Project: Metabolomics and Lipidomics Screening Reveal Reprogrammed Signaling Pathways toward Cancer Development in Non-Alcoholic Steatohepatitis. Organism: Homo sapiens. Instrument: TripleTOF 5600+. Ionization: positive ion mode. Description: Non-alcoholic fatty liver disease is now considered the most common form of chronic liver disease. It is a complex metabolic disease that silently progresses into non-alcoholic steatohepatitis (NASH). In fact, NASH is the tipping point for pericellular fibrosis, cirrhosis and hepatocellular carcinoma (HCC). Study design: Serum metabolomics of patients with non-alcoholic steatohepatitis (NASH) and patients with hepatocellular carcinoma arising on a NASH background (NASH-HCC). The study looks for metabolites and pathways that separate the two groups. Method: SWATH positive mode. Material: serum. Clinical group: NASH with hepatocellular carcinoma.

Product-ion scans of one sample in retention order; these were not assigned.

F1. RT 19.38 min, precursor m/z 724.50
722.496 ... 999; 708.497 ... 497; 709.460 ... 317; 714.419 ... 310; 713.440 ... 292; 706.517 ... 274; 720.444 ... 260; 701.414 ... 247; 717.312 ... 235; 701.505 ... 231

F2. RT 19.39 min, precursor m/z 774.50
766.531 ... 999; 767.538 ... 353; 758.224 ... 254; 760.230 ... 229; 768.535 ... 204; 759.214 ... 181; 479.264 ... 173; 765.489 ... 163; 761.235 ... 111; 753.469 ... 110

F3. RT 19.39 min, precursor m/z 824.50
810.559 ... 999; 811.557 ... 519; 812.560 ... 239; 793.530 ... 78; 813.436 ... 60; 284.330 ... 57; 479.263 ... 57; 808.508 ... 55; 809.531 ... 53; 815.071 ... 48

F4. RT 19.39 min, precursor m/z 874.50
854.589 ... 999; 855.583 ... 456; 856.597 ... 166; 479.263 ... 142; 495.234 ... 115; 869.567 ... 89; 872.563 ... 55; 871.489 ... 55; 854.403 ... 55; 655.483 ... 55

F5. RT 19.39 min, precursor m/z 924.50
919.543 ... 999; 479.261 ... 914; 495.232 ... 612; 920.553 ... 538; 921.543 ... 459; 480.266 ... 361; 907.267 ... 296; 920.671 ... 290; 900.613 ... 266; 922.008 ... 260

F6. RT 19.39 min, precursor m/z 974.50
495.232 ... 999; 963.577 ... 891; 964.580 ... 503; 533.190 ... 350; 967.456 ... 343; 479.266 ... 340; 952.504 ... 319; 965.577 ... 310; 957.596 ... 310; 962.937 ... 280

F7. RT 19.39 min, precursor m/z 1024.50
1008.640 ... 999; 548.240 ... 735; 563.207 ... 707; 1003.560 ... 655; 1006.598 ... 626; 1019.469 ... 607; 1018.480 ... 580; 1007.573 ... 578; 1002.870 ... 573; 583.309 ... 520

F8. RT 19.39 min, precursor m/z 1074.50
1053.953 ... 999; 1054.945 ... 761; 1051.601 ... 293; 1062.899 ... 243; 1066.683 ... 225; 1063.723 ... 217; 1055.991 ... 217; 1052.632 ... 216; 284.332 ... 194; 1055.646 ... 189

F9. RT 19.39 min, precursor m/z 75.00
59.048 ... 999; 69.044 ... 155; 53.002 ... 130; 60.048 ... 117; 70.064 ... 87; 61.027 ... 78; 67.054 ... 64; 73.062 ... 51; 55.054 ... 45; 60.079 ... 34

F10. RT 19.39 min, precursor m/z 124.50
65.038 ... 999; 121.027 ... 979; 118.084 ... 556; 58.064 ... 317; 59.047 ... 292; 93.033 ... 215; 73.064 ... 200; 59.072 ... 109; 80.025 ... 101; 108.077 ... 101

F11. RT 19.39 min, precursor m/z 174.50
149.025 ... 999; 158.156 ... 298; 150.028 ... 245; 121.029 ... 178; 65.037 ... 121; 135.045 ... 103; 151.110 ... 81; 115.053 ... 74; 135.101 ... 69; 158.095 ... 63

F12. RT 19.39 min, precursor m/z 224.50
149.023 ... 999; 205.157 ... 206; 121.028 ... 148; 150.026 ... 115; 65.037 ... 54; 159.067 ... 50; 206.162 ... 50; 133.100 ... 42; 217.109 ... 42; 177.056 ... 41

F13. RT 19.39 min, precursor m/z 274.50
149.023 ... 999; 150.027 ... 174; 205.086 ... 74; 121.030 ... 53

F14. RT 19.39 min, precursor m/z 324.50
317.115 ... 999; 301.140 ... 712; 279.230 ... 271; 318.117 ... 206; 319.114 ... 190; 304.300 ... 179; 302.144 ... 169; 149.022 ... 135; 319.223 ... 123; 147.079 ... 112

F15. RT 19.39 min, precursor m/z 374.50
368.317 ... 999; 149.024 ... 744; 227.199 ... 526; 185.081 ... 427; 273.068 ... 373; 355.076 ... 358; 363.277 ... 337; 259.155 ... 333; 163.076 ... 324; 331.265 ... 318

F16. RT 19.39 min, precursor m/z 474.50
253.072 ... 999; 383.207 ... 963; 309.134 ... 788; 457.281 ... 720; 181.049 ... 547; 463.342 ... 419; 447.347 ... 401; 465.354 ... 365; 235.060 ... 355; 207.064 ... 326

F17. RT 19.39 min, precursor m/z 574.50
317.116 ... 999; 301.141 ... 948; 563.338 ... 337; 302.143 ... 257; 567.292 ... 254; 571.342 ... 229; 559.290 ... 205; 525.257 ... 185; 562.327 ... 179; 551.312 ... 173

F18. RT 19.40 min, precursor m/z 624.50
610.185 ... 999; 611.186 ... 675; 355.072 ... 610; 612.183 ... 510; 613.189 ... 302; 545.347 ... 262; 608.379 ... 253; 221.086 ... 240; 607.369 ... 235; 610.383 ... 168

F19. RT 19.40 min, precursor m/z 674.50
665.404 ... 999; 664.442 ... 679; 655.385 ... 477; 429.088 ... 422; 663.410 ... 406; 661.409 ... 405; 656.385 ... 360; 341.018 ... 318; 659.390 ... 317; 651.404 ... 293

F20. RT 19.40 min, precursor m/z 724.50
722.504 ... 999; 701.389 ... 388; 724.507 ... 348; 713.402 ... 347; 705.511 ... 336; 709.391 ... 233; 710.440 ... 221; 709.445 ... 208; 702.493 ... 188; 708.489 ... 175

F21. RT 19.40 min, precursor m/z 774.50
766.529 ... 999; 767.539 ... 388; 758.229 ... 256; 760.222 ... 199; 768.529 ... 145; 759.231 ... 144; 479.257 ... 143; 753.488 ... 108; 761.545 ... 102; 749.511 ... 102

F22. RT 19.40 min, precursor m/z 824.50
810.560 ... 999; 811.553 ... 534; 808.571 ... 97; 812.559 ... 93; 815.523 ... 84; 794.525 ... 75; 479.256 ... 67; 816.483 ... 58; 793.530 ... 55; 815.710 ... 50

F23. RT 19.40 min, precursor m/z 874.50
854.587 ... 999; 855.590 ... 589; 856.596 ... 187; 837.580 ... 182; 853.537 ... 141; 495.246 ... 112; 870.549 ... 108; 860.570 ... 97; 479.260 ... 87; 858.433 ... 79

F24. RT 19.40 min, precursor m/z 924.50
919.535 ... 999; 920.546 ... 645; 479.263 ... 480; 922.006 ... 404; 495.231 ... 282; 920.635 ... 274; 921.514 ... 254; 922.541 ... 199; 921.631 ... 198; 918.013 ... 176

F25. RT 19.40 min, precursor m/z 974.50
495.231 ... 999; 479.259 ... 420; 964.552 ... 381; 963.579 ... 380; 496.243 ... 244; 972.533 ... 232; 517.228 ... 196; 966.579 ... 155; 942.960 ... 146; 965.578 ... 141

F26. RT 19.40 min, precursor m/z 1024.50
563.203 ... 999; 1009.633 ... 994; 1019.631 ... 886; 1008.604 ... 735; 562.334 ... 715; 1007.601 ... 683; 1021.500 ... 681; 563.241 ... 655; 1019.501 ... 623; 1013.232 ... 565

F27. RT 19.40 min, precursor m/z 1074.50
1053.934 ... 999; 1054.954 ... 517; 1055.960 ... 348; 284.335 ... 210; 1053.637 ... 168; 1052.713 ... 161; 1062.897 ... 149; 1066.616 ... 136; 1050.760 ... 130; 563.209 ... 123

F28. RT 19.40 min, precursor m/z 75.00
59.049 ... 999; 53.002 ... 140; 61.027 ... 116; 69.044 ... 101; 60.046 ... 92; 70.064 ... 79; 52.025 ... 73; 53.040 ... 60; 56.047 ... 58; 58.030 ... 45

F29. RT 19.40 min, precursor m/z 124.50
121.029 ... 999; 65.039 ... 845; 118.086 ... 452; 58.065 ... 266; 59.049 ... 241; 93.035 ... 223; 73.065 ... 186; 77.040 ... 131; 108.083 ... 95; 122.095 ... 90

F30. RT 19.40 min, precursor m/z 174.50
149.022 ... 999; 158.152 ... 278; 150.026 ... 245; 121.027 ... 212; 65.038 ... 133; 135.103 ... 101; 93.032 ... 79; 156.080 ... 70; 122.031 ... 57; 73.064 ... 57

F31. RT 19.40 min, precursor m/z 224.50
149.023 ... 999; 205.159 ... 255; 121.027 ... 107; 150.026 ... 101; 220.185 ... 74; 159.066 ... 61; 206.163 ... 59; 219.174 ... 53; 57.070 ... 50; 145.102 ... 50

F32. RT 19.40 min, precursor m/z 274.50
149.024 ... 999; 150.027 ... 181; 205.088 ... 80; 121.029 ... 59

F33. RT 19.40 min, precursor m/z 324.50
317.114 ... 999; 301.140 ... 847; 279.232 ... 258; 318.118 ... 202; 302.143 ... 180; 147.080 ... 156; 297.244 ... 148; 304.302 ... 146; 319.115 ... 138; 149.023 ... 131

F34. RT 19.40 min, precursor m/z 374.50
368.315 ... 999; 149.023 ... 746; 227.202 ... 522; 273.066 ... 507; 331.261 ... 436; 185.081 ... 370; 349.271 ... 331; 369.318 ... 314; 129.017 ... 290; 361.242 ... 289

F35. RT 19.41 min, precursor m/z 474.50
253.072 ... 999; 383.207 ... 998; 309.134 ... 786; 457.280 ... 661; 447.347 ... 522; 463.344 ... 519; 181.051 ... 451; 207.066 ... 429; 465.354 ... 351; 461.325 ... 350

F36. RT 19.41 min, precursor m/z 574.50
317.118 ... 999; 301.143 ... 716; 562.324 ... 544; 563.341 ... 436; 567.290 ... 386; 525.259 ... 340; 551.307 ... 306; 563.210 ... 287; 571.342 ... 262; 318.121 ... 248

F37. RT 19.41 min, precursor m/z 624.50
610.185 ... 999; 611.180 ... 699; 355.069 ... 661; 612.181 ... 549; 607.374 ... 323; 356.070 ... 311; 221.082 ... 228; 603.395 ... 223; 605.240 ... 221; 614.186 ... 202

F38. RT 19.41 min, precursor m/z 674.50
429.084 ... 999; 655.394 ... 968; 661.410 ... 685; 665.433 ... 646; 341.017 ... 640; 671.378 ... 634; 669.368 ... 633; 663.438 ... 602; 670.361 ... 593; 662.412 ... 590

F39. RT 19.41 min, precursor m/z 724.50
722.505 ... 999; 709.430 ... 418; 705.477 ... 339; 704.427 ... 270; 717.399 ... 249; 708.493 ... 217; 711.413 ... 208; 724.507 ... 195; 715.343 ... 193; 711.302 ... 186

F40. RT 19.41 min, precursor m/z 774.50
766.533 ... 999; 767.538 ... 443; 758.221 ... 193; 749.506 ... 143; 479.263 ... 140; 760.222 ... 115; 768.542 ... 93; 759.229 ... 88; 495.239 ... 87; 753.453 ... 83

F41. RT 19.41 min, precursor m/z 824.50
810.561 ... 999; 811.565 ... 556; 812.571 ... 228; 808.570 ... 85; 284.331 ... 80; 794.531 ... 64; 817.522 ... 62; 793.508 ... 62; 805.385 ... 53; 805.063 ... 47

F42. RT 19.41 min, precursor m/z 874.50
854.591 ... 999; 855.578 ... 591; 856.599 ... 148; 861.497 ... 146; 865.562 ... 97; 869.555 ... 91; 860.518 ... 90; 859.481 ... 90; 479.261 ... 87; 513.358 ... 86

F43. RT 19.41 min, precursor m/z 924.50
919.543 ... 999; 479.260 ... 550; 920.542 ... 544; 922.012 ... 388; 495.233 ... 314; 921.537 ... 272; 921.625 ... 272; 480.261 ... 253; 920.653 ... 249; 692.367 ... 203

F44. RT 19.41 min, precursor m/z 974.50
495.236 ... 999; 963.564 ... 750; 479.262 ... 475; 496.234 ... 428; 964.599 ... 397; 965.580 ... 357; 505.351 ... 273; 517.228 ... 240; 533.196 ... 221; 961.475 ... 208

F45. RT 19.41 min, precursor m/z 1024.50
563.211 ... 999; 1007.597 ... 586; 1008.594 ... 583; 525.251 ... 554; 1010.628 ... 509; 1017.565 ... 401; 1003.553 ... 400; 1009.644 ... 400; 567.322 ... 385; 583.307 ... 375

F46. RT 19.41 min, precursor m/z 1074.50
1053.946 ... 999; 1054.952 ... 928; 562.324 ... 643; 1051.598 ... 608; 1062.700 ... 534; 284.329 ... 506; 1057.589 ... 487; 1066.524 ... 486; 1062.529 ... 485; 1054.287 ... 483

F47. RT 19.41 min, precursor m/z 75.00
59.049 ... 999; 70.065 ... 141; 53.002 ... 123; 69.043 ... 112; 61.029 ... 105; 60.081 ... 94; 72.042 ... 77; 53.038 ... 72; 60.050 ... 54; 72.079 ... 51

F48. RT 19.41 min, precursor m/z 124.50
65.039 ... 999; 121.030 ... 865; 118.087 ... 495; 58.066 ... 281; 93.033 ... 263; 73.066 ... 208; 59.050 ... 192; 120.079 ... 105; 72.082 ... 98; 108.081 ... 92

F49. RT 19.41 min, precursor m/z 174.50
149.022 ... 999; 158.153 ... 342; 150.025 ... 248; 121.027 ... 239; 65.037 ... 174; 162.110 ... 109; 135.042 ... 106; 135.105 ... 85; 159.097 ... 74; 163.131 ... 73

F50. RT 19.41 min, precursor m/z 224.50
149.025 ... 999; 205.160 ... 214; 121.030 ... 134; 150.028 ... 101; 220.184 ... 91; 217.111 ... 62; 177.055 ... 53; 159.069 ... 53; 65.040 ... 53; 219.180 ... 50

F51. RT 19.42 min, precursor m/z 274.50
149.022 ... 999; 150.027 ... 115; 205.086 ... 66; 121.028 ... 41

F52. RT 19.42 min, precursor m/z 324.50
317.115 ... 999; 301.140 ... 718; 279.231 ... 224; 304.298 ... 210; 302.144 ... 202; 318.120 ... 197; 319.113 ... 181; 319.223 ... 174; 147.080 ... 115; 227.202 ... 114

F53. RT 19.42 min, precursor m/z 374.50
368.317 ... 999; 149.022 ... 581; 331.265 ... 499; 227.200 ... 463; 349.280 ... 363; 279.232 ... 361; 273.068 ... 309; 195.136 ... 295; 163.075 ... 291; 355.070 ... 266

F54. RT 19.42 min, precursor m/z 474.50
383.207 ... 999; 253.071 ... 965; 309.135 ... 697; 457.278 ... 639; 465.353 ... 626; 463.341 ... 588; 447.345 ... 493; 181.050 ... 391; 445.332 ... 347; 429.336 ... 310

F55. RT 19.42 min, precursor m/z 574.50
562.327 ... 999; 317.115 ... 606; 563.337 ... 597; 301.140 ... 542; 525.250 ... 470; 563.206 ... 412; 567.312 ... 392; 571.345 ... 343; 551.310 ... 286; 565.343 ... 263

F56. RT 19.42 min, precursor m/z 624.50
610.187 ... 999; 611.180 ... 798; 355.071 ... 767; 612.176 ... 546; 545.342 ... 353; 621.396 ... 256; 356.070 ... 255; 613.192 ... 249; 603.413 ... 195; 619.400 ... 189

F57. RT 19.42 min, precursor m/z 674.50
665.418 ... 999; 655.379 ... 954; 661.427 ... 552; 657.377 ... 474; 656.385 ... 405; 666.457 ... 401; 429.093 ... 395; 664.450 ... 384; 663.420 ... 369; 659.386 ... 360

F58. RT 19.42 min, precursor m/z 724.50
722.512 ... 999; 701.407 ... 339; 708.503 ... 216; 707.456 ... 198; 705.477 ... 176; 714.402 ... 166; 709.404 ... 160; 710.406 ... 154; 589.286 ... 146; 717.365 ... 144

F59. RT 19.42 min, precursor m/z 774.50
766.530 ... 999; 767.533 ... 517; 768.534 ... 211; 759.225 ... 134; 749.500 ... 131; 760.218 ... 83; 758.224 ... 82; 770.532 ... 73; 771.489 ... 70; 755.418 ... 70

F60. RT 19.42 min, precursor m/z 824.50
810.563 ... 999; 811.555 ... 557; 812.571 ... 124; 793.529 ... 103; 284.330 ... 96; 525.256 ... 79; 820.575 ... 72; 815.488 ... 72; 479.260 ... 71; 822.581 ... 66

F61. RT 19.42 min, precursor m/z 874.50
854.576 ... 999; 855.575 ... 738; 856.583 ... 306; 479.259 ... 188; 869.559 ... 180; 495.236 ... 149; 662.425 ... 143; 872.588 ... 120; 853.432 ... 103; 475.291 ... 89

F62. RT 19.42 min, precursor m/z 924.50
919.536 ... 999; 479.266 ... 504; 921.547 ... 452; 495.238 ... 432; 920.549 ... 423; 922.026 ... 354; 920.653 ... 278; 909.500 ... 210; 913.551 ... 195; 563.233 ... 194

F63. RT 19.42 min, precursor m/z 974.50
963.562 ... 999; 495.238 ... 889; 562.318 ... 453; 965.480 ... 430; 900.204 ... 415; 965.574 ... 389; 972.626 ... 376; 496.239 ... 368; 966.554 ... 363; 964.584 ... 350

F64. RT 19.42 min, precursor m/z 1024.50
563.206 ... 999; 562.327 ... 619; 1007.622 ... 556; 525.263 ... 429; 1003.387 ... 400; 1004.551 ... 361; 1002.549 ... 359; 546.357 ... 344; 1018.667 ... 337; 547.233 ... 305

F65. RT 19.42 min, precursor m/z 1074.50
1053.947 ... 999; 1054.954 ... 995; 1055.954 ... 673; 1053.894 ... 515; 284.327 ... 402; 562.332 ... 372; 563.210 ... 331; 1055.592 ... 286; 1062.701 ... 265; 1067.571 ... 265

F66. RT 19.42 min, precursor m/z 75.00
59.050 ... 999; 69.047 ... 184; 72.082 ... 155; 53.039 ... 139; 53.002 ... 124; 61.031 ... 102; 60.044 ... 92; 70.067 ... 73; 60.081 ... 50; 57.034 ... 49

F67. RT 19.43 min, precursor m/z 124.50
65.038 ... 999; 121.027 ... 891; 118.085 ... 697; 58.064 ... 480; 72.079 ... 249; 59.049 ... 232; 73.063 ... 216; 122.097 ... 156; 114.089 ... 147; 93.031 ... 133

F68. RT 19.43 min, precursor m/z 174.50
149.025 ... 999; 158.155 ... 453; 150.028 ... 234; 121.030 ... 163; 157.087 ... 123; 65.039 ... 121; 135.102 ... 115; 135.046 ... 108; 121.088 ... 99; 162.114 ... 96

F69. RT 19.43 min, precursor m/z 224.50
149.023 ... 999; 205.158 ... 251; 121.027 ... 140; 150.027 ... 138; 220.183 ... 93; 159.065 ... 81; 217.107 ... 68; 206.161 ... 61; 57.069 ... 55; 119.086 ... 53

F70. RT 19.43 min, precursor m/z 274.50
149.023 ... 999; 150.026 ... 120; 205.085 ... 57; 121.030 ... 35

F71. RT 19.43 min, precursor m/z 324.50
317.114 ... 999; 301.140 ... 776; 279.229 ... 345; 304.296 ... 248; 147.080 ... 228; 318.118 ... 227; 302.142 ... 202; 319.223 ... 154; 227.196 ... 150; 149.024 ... 147

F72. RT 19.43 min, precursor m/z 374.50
368.317 ... 999; 149.024 ... 679; 331.265 ... 632; 349.276 ... 567; 227.203 ... 551; 350.282 ... 308; 273.070 ... 302; 195.138 ... 294; 185.083 ... 293; 106.085 ... 272

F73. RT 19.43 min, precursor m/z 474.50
383.207 ... 999; 253.071 ... 878; 309.135 ... 736; 465.354 ... 593; 463.338 ... 580; 447.348 ... 579; 445.331 ... 421; 457.277 ... 416; 464.330 ... 413; 181.050 ... 410

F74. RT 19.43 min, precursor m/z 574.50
317.114 ... 999; 562.328 ... 981; 563.334 ... 532; 301.142 ... 432; 563.206 ... 253; 564.327 ... 250; 318.118 ... 240; 525.247 ... 209; 519.400 ... 171; 551.315 ... 163

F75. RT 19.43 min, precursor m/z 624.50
610.181 ... 999; 611.184 ... 879; 355.071 ... 691; 612.181 ... 372; 613.193 ... 314; 619.399 ... 266; 607.358 ... 251; 617.401 ... 237; 621.333 ... 225; 609.459 ... 224

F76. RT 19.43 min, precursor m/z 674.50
655.381 ... 999; 665.439 ... 733; 664.460 ... 702; 663.435 ... 699; 429.098 ... 574; 341.023 ... 481; 657.368 ... 410; 666.404 ... 383; 667.424 ... 381; 661.435 ... 381

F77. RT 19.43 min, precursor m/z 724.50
722.511 ... 999; 709.422 ... 263; 705.484 ... 261; 707.450 ... 147; 701.408 ... 143; 703.356 ... 135; 704.381 ... 126; 562.336 ... 113; 720.449 ... 110; 706.484 ... 109

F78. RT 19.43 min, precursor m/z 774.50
766.535 ... 999; 767.533 ... 426; 768.538 ... 148; 759.224 ... 137; 760.228 ... 111; 758.227 ... 78; 749.519 ... 70; 752.451 ... 70; 760.572 ... 69; 770.488 ... 63

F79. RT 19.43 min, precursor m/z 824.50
810.559 ... 999; 811.563 ... 528; 812.559 ... 172; 808.541 ... 104; 794.526 ... 92; 284.329 ... 86; 809.455 ... 79; 562.322 ... 79; 793.548 ... 76; 479.265 ... 71

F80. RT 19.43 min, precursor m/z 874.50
854.584 ... 999; 855.592 ... 638; 856.589 ... 161; 869.575 ... 150; 864.638 ... 109; 868.497 ... 105; 866.568 ... 105; 871.583 ... 105; 562.327 ... 103; 857.581 ... 96

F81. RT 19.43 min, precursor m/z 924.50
919.543 ... 999; 920.548 ... 641; 908.260 ... 340; 901.580 ... 323; 922.013 ... 254; 907.256 ... 252; 562.333 ... 250; 916.465 ... 246; 479.260 ... 237; 905.451 ... 228

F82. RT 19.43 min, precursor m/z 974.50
495.233 ... 999; 562.335 ... 682; 963.572 ... 632; 479.257 ... 538; 496.240 ... 464; 524.372 ... 409; 969.624 ... 400; 563.203 ... 385; 965.571 ... 360; 964.597 ... 337

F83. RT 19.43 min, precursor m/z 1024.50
563.204 ... 999; 562.326 ... 951; 547.239 ... 908; 546.350 ... 534; 1010.586 ... 416; 564.214 ... 407; 495.241 ... 366; 1004.532 ... 318; 581.260 ... 313; 1012.924 ... 309

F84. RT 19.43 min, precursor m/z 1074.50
562.332 ... 999; 284.331 ... 995; 1053.939 ... 798; 563.341 ... 708; 1054.935 ... 543; 1055.966 ... 421; 563.222 ... 414; 1056.595 ... 375; 547.263 ... 372; 503.240 ... 340

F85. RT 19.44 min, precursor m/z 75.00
59.050 ... 999; 53.002 ... 244; 60.049 ... 142; 69.045 ... 114; 61.033 ... 102; 70.066 ... 93; 53.039 ... 89; 72.082 ... 87; 60.082 ... 77; 55.053 ... 62

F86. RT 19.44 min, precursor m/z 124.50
65.039 ... 999; 121.030 ... 939; 118.087 ... 634; 58.067 ... 304; 59.050 ... 301; 73.066 ... 249; 93.035 ... 204; 119.087 ... 179; 72.081 ... 138; 120.082 ... 128

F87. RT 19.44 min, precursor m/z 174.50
149.024 ... 999; 158.153 ... 342; 121.030 ... 157; 150.027 ... 147; 135.105 ... 143; 73.066 ... 138; 65.039 ... 132; 157.093 ... 99; 162.113 ... 85; 133.064 ... 84

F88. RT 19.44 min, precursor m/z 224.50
149.024 ... 999; 205.161 ... 247; 121.029 ... 123; 150.026 ... 77; 220.183 ... 72; 91.055 ... 71; 177.057 ... 68; 207.177 ... 64; 119.087 ... 59; 217.109 ... 58

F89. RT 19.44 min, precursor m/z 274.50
149.024 ... 999; 150.027 ... 98; 205.088 ... 61; 121.029 ... 36

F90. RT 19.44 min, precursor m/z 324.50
317.118 ... 999; 301.143 ... 664; 304.302 ... 242; 279.234 ... 228; 147.083 ... 183; 319.230 ... 174; 149.023 ... 158; 318.120 ... 153; 283.262 ... 146; 297.243 ... 141

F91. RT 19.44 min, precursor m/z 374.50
368.314 ... 999; 331.264 ... 782; 149.024 ... 599; 349.273 ... 572; 227.202 ... 551; 163.074 ... 374; 195.138 ... 340; 369.318 ... 324; 273.067 ... 323; 135.117 ... 310

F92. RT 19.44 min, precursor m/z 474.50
253.072 ... 999; 383.210 ... 962; 457.270 ... 754; 447.346 ... 670; 309.135 ... 659; 463.339 ... 565; 429.340 ... 483; 465.354 ... 448; 445.333 ... 434; 341.019 ... 424

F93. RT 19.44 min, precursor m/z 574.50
562.326 ... 999; 563.330 ... 496; 503.256 ... 223; 525.253 ... 192; 564.336 ... 190; 301.142 ... 188; 563.208 ... 174; 567.305 ... 160; 565.348 ... 140; 317.116 ... 138

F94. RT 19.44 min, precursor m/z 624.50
610.188 ... 999; 355.071 ... 732; 611.180 ... 639; 612.190 ... 420; 621.410 ... 264; 611.351 ... 246; 356.072 ... 223; 545.355 ... 205; 281.054 ... 189; 613.188 ... 185

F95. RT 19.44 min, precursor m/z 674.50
655.381 ... 999; 663.415 ... 866; 661.441 ... 836; 429.090 ... 717; 664.457 ... 628; 665.431 ... 513; 562.333 ... 501; 662.444 ... 483; 666.463 ... 461; 657.384 ... 416

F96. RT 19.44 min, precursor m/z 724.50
722.505 ... 999; 724.506 ... 227; 705.490 ... 201; 701.393 ... 174; 562.326 ... 132; 709.420 ... 126; 708.483 ... 109; 706.494 ... 99; 722.379 ... 98; 713.407 ... 89

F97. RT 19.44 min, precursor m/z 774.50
766.527 ... 999; 767.536 ... 497; 768.540 ... 165; 749.503 ... 114; 750.512 ... 68; 769.510 ... 67; 765.397 ... 67; 759.225 ... 67; 760.209 ... 65; 562.327 ... 64

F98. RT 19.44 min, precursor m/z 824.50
810.555 ... 999; 811.562 ... 470; 812.557 ... 247; 808.582 ... 113; 815.507 ... 90; 562.327 ... 89; 793.529 ... 82; 819.465 ... 79; 820.595 ... 60; 813.596 ... 59

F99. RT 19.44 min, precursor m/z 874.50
854.580 ... 999; 855.579 ... 558; 869.553 ... 222; 562.325 ... 197; 856.583 ... 157; 867.484 ... 123; 479.257 ... 101; 783.432 ... 100; 837.554 ... 96; 859.540 ... 86

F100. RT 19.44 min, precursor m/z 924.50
919.540 ... 999; 562.333 ... 538; 922.025 ... 474; 920.532 ... 382; 921.657 ... 314; 546.361 ... 306; 495.241 ... 258; 479.268 ... 247; 563.211 ... 239; 904.064 ... 220
